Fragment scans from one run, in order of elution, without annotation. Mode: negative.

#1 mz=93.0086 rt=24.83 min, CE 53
strong (>30%): 72.4756 69.5348 65.0145 62.3421 54.4646 52.5514

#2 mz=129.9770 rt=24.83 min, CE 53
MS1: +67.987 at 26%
strong (>30%): 61.9883

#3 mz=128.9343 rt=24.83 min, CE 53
strong (>30%): 84.9438
medium (5-30%): 91.9890 89.4171 88.1771 85.2380 64.8149 55.8420 52.7992 52.7083

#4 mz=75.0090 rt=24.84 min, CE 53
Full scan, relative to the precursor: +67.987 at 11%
strong (>30%): 75.0090
medium (5-30%): 62.3001 59.5403 56.0357 52.3041

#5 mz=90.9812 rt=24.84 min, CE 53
strong (>30%): 78.6995 76.0411 66.0883 56.6843 55.2729

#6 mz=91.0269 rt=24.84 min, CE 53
strong (>30%): 72.8662 68.5199 67.6668 61.2346 56.1864 52.9007

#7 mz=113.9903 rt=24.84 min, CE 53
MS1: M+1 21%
strong (>30%): 91.2512 69.9995 68.9960 63.4584 56.9060 51.7560 51.0865

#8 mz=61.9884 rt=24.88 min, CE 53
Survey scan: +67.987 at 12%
strong (>30%): 61.9883

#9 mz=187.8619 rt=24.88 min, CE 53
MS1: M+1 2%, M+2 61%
strong (>30%): 159.8801 141.8695 61.9883
medium (5-30%): 187.8621

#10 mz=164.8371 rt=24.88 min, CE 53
strong (>30%): 164.8373
medium (5-30%): 96.9703 96.9609 78.9594

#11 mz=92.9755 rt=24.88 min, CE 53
strong (>30%): 92.9759 74.0101 65.0149 54.0232

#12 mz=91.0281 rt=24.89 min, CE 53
strong (>30%): 88.5214 79.4822 72.3637 69.7836 66.5905 65.3706 58.5977 58.2660 51.3379

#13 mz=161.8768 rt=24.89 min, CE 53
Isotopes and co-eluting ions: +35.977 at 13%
strong (>30%): 161.8772 143.8663 61.9884
medium (5-30%): 152.1479 102.9302 91.9924 91.0082 54.9212

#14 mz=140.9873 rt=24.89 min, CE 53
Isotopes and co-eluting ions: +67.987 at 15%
strong (>30%): 91.9925 78.6225 70.6689 70.6650 59.0273 58.7487 55.5409 51.4529

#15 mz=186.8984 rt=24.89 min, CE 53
strong (>30%): 122.8954 61.9883
medium (5-30%): 186.8981
weak (<5%): 115.0766 96.9010

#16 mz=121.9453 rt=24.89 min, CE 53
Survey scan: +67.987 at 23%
strong (>30%): 61.9883
medium (5-30%): 94.0307 91.9895 87.3811 61.1404

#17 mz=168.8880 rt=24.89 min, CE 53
strong (>30%): 137.1655 122.8959 107.0567 91.9908 61.9884

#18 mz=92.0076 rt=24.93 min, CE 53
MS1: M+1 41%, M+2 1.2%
strong (>30%): 88.6328 86.0423 86.0112 76.7979 74.4790 69.5773 56.4598

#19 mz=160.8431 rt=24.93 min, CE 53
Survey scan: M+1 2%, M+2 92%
strong (>30%): 160.8434
weak (<5%): 149.9243 106.0826 54.9233

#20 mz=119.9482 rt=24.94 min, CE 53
strong (>30%): 61.9883

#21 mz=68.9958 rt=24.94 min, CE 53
strong (>30%): 56.7983

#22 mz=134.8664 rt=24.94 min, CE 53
strong (>30%): 134.8667 92.0264
medium (5-30%): 112.9510 91.9925 89.0251 65.0145

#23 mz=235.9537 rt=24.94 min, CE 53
strong (>30%): 61.9884
weak (<5%): 231.7430

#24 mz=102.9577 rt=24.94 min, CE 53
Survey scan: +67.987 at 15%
strong (>30%): 92.3773 91.9906 81.3100 76.8803 75.2980 73.5668 66.7961 66.6138 61.9884 56.1413

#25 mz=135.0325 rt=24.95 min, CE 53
strong (>30%): 135.0331 92.0261 89.0252 65.0146
medium (5-30%): 91.9891 55.9133

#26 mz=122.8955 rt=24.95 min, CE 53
strong (>30%): 122.8959 91.9889 84.6044 52.9184 52.3116 51.3018

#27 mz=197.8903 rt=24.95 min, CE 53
strong (>30%): 61.9883
medium (5-30%): 91.9921 68.9961

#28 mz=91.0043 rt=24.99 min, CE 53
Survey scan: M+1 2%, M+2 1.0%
strong (>30%): 86.0445 80.0569 77.9998 69.1558 64.4555 64.4360 62.7734 61.1526 57.8208

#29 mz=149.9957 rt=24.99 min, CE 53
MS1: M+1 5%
strong (>30%): 95.6326 83.7389 70.6843 70.6789 67.5903 58.9387 53.6500 51.3194

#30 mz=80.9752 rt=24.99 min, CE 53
strong (>30%): 64.3527

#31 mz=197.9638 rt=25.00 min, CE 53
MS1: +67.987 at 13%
strong (>30%): 61.9883
medium (5-30%): 141.9142 68.9961

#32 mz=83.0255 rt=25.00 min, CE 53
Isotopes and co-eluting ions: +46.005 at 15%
strong (>30%): 83.0257
medium (5-30%): 59.0661 50.8016

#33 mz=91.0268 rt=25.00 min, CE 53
strong (>30%): 86.7096 76.6010 68.8096 66.9686 58.3996 50.3722

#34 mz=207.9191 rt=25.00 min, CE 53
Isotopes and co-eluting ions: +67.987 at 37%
strong (>30%): 61.9884
medium (5-30%): 138.6910 110.3367 109.8187 93.0920 78.6999 64.8459 60.7286 54.5083

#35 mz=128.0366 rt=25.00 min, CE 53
strong (>30%): 128.0369 119.8990 119.2463 97.6179 77.5840 74.4165

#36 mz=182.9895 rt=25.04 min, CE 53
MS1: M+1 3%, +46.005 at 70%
strong (>30%): 68.9958
medium (5-30%): 112.9871

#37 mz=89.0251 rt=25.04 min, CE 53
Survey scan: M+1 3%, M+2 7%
strong (>30%): 89.0251
weak (<5%): 87.0093 71.0142 68.3062 63.6499 60.1842 57.6294

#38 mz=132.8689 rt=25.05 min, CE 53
strong (>30%): 132.8692 68.9959
medium (5-30%): 122.8698 112.9873 91.9931 91.9883 72.9932 67.0512

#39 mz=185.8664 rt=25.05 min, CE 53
strong (>30%): 157.8846 139.8741 61.9883
medium (5-30%): 162.9868 93.1243

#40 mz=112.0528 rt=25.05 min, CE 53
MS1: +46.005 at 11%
strong (>30%): 112.0528
medium (5-30%): 102.3757 91.9918 87.4938 57.8644 53.0245

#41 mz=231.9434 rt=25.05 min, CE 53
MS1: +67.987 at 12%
strong (>30%): 61.9883
medium (5-30%): 136.1799 99.9268 91.9892 71.0033 54.9989

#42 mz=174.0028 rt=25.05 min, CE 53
strong (>30%): 61.9884
medium (5-30%): 91.9925 65.8281 65.3820 64.6859 62.6742 62.3542 59.5084 55.2319 51.1902

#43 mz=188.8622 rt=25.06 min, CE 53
strong (>30%): 61.9883
medium (5-30%): 160.8810 142.8701 124.8930 91.9937 91.9884 70.0906

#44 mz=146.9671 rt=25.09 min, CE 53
strong (>30%): 61.9883

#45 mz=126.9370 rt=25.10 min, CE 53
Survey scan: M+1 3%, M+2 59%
strong (>30%): 82.9465
medium (5-30%): 91.9907

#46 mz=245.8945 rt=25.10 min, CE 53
strong (>30%): 61.9883

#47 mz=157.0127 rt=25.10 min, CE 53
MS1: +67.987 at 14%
strong (>30%): 89.0255
medium (5-30%): 144.6149 129.0306 89.5677 84.4845 63.9961 61.3963 51.2446

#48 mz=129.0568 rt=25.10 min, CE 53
strong (>30%): 84.9438
medium (5-30%): 96.1675 95.0748 69.8133 64.7864 60.7557 57.1486 57.1458 53.4987

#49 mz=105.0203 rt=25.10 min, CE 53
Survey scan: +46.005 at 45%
strong (>30%): 59.0137
medium (5-30%): 98.4152 91.9908 81.3599 79.4276 58.2850 56.1534 54.2471 51.9791

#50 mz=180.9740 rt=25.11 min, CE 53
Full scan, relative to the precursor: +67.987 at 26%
strong (>30%): 92.9210 91.9923
medium (5-30%): 153.2986 128.7779 90.7103 65.0686 64.6568 62.7849 62.7809 58.5163

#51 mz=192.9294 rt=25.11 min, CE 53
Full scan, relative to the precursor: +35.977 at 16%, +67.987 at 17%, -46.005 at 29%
strong (>30%): 189.6178 184.4506 178.6454 110.7319 90.9347 89.9265 75.6921 71.5272 62.5932 52.9679 51.2487

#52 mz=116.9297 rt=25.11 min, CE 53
strong (>30%): 116.9297 99.9268 73.0296
medium (5-30%): 97.0124 66.8915

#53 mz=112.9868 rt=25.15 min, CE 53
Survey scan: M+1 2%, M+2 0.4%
strong (>30%): 68.9958
weak (<5%): 112.9870

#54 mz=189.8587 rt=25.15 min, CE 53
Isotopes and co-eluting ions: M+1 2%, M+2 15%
strong (>30%): 161.8770 143.8665 61.9883
medium (5-30%): 189.8586

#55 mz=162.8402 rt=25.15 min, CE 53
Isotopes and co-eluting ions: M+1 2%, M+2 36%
strong (>30%): 162.8403 61.9883
medium (5-30%): 91.9907
weak (<5%): 121.2758 109.6521 99.2270 77.7036 73.3591 71.4207 57.4991 53.3718

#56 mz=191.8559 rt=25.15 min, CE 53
strong (>30%): 163.8737 145.8635 61.9883
medium (5-30%): 191.8554 91.9894
weak (<5%): 135.9181 84.0348

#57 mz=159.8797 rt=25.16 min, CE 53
strong (>30%): 159.8799 141.8692 61.9883
medium (5-30%): 91.9919

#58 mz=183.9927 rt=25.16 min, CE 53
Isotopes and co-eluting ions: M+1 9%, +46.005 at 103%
strong (>30%): 69.9992 68.9958
medium (5-30%): 147.1721 113.9902 112.9872 101.0909 95.1040 91.9928

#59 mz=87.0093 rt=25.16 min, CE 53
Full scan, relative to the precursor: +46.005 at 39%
strong (>30%): 87.0093 70.4395 64.4497

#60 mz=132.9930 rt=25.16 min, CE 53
strong (>30%): 68.9958
medium (5-30%): 115.0049 77.9515 63.9270

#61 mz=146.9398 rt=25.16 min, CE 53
strong (>30%): 61.9883

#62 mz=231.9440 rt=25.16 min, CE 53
strong (>30%): 61.9883
medium (5-30%): 213.1071 168.8633 99.9269 92.8962 91.9920

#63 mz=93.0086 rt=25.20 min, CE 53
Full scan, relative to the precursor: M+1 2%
strong (>30%): 93.0102 68.4349 65.0147 58.6195 50.7810

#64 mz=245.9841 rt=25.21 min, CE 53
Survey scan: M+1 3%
strong (>30%): 61.9883

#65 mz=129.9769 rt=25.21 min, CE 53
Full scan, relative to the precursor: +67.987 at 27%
strong (>30%): 61.9883

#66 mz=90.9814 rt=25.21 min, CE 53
strong (>30%): 78.7955 76.2665 72.1766 56.2350 55.7775 52.3693

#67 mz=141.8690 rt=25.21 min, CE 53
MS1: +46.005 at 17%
strong (>30%): 117.8000 96.0058 91.9895 62.6195 61.0214 59.6204 53.5850

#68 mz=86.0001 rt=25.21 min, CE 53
strong (>30%): 86.0002
medium (5-30%): 73.2470 71.0710 59.3253

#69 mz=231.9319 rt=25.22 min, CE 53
strong (>30%): 61.9884
medium (5-30%): 116.8835 99.9269 91.9935 89.8847 89.0291

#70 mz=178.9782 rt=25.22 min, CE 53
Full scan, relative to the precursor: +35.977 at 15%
strong (>30%): 84.9912
medium (5-30%): 91.9907 89.9866 84.9870

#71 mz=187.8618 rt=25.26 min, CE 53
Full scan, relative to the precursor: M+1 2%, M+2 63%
strong (>30%): 159.8798 141.8692 61.9883
medium (5-30%): 187.8620

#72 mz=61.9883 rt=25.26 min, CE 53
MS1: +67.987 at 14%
strong (>30%): 61.9884

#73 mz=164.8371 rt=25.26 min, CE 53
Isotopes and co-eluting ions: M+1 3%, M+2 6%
strong (>30%): 164.8374
medium (5-30%): 107.0804 91.9917 78.9593 73.9649

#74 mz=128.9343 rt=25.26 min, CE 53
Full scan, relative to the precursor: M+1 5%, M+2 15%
strong (>30%): 84.9437
medium (5-30%): 97.2231 86.7036 80.3760 75.9476 68.7273 61.7837 61.2574 60.0113 50.3193

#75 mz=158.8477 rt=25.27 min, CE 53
strong (>30%): 158.8479 128.9456 57.3497 55.5395

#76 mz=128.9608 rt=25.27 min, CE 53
strong (>30%): 84.9437
medium (5-30%): 109.5430 71.2515

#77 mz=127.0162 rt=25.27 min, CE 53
strong (>30%): 82.9466
medium (5-30%): 91.9919 65.9434

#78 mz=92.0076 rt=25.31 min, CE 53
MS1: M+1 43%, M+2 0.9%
strong (>30%): 73.2067 66.7812 62.6195 60.4807 60.1930 60.0775

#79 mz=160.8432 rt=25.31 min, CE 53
strong (>30%): 160.8433
weak (<5%): 119.6741 116.1869 95.4619 77.3801 71.0801 69.2578 66.5768 64.0968 51.3166 50.0856

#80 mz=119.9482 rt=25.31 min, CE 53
strong (>30%): 61.9884

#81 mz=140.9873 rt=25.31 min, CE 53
strong (>30%): 127.1054 91.9925 85.9438 59.8872

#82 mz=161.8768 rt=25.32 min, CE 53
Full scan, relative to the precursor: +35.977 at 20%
strong (>30%): 161.8763 143.8662 61.9885
medium (5-30%): 93.0115 81.9106

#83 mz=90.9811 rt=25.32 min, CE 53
strong (>30%): 86.9274 84.0586 84.0071 76.9227 76.0997 69.9736 67.8971 66.9098 66.0981 64.9727 60.9297 56.9386 54.0152 51.0768

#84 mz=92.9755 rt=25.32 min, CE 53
strong (>30%): 76.0462 65.0147

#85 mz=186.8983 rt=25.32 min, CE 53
strong (>30%): 122.8957 61.9883
medium (5-30%): 186.8983
weak (<5%): 91.9909

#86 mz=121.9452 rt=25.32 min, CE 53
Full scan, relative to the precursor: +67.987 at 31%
strong (>30%): 61.9884
medium (5-30%): 119.2963 106.1948 94.0307 85.7961 78.5519 71.7506 71.6629 71.3862 65.7139 59.4747 54.7761

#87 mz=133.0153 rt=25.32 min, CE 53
strong (>30%): 68.9958
medium (5-30%): 112.9872 110.9334 71.0146

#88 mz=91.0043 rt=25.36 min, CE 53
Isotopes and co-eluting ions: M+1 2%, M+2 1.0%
strong (>30%): 63.6565 60.7510

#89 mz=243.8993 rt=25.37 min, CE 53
strong (>30%): 61.9883
weak (<5%): 243.9009 89.9266

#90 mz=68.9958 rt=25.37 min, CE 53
strong (>30%): 59.9146

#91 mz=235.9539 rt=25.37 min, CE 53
strong (>30%): 61.9883

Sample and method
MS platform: Thermo Q Exactive Orbitrap
Study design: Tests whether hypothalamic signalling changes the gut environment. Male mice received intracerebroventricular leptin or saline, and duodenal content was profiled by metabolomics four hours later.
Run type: pooled QC
Sample: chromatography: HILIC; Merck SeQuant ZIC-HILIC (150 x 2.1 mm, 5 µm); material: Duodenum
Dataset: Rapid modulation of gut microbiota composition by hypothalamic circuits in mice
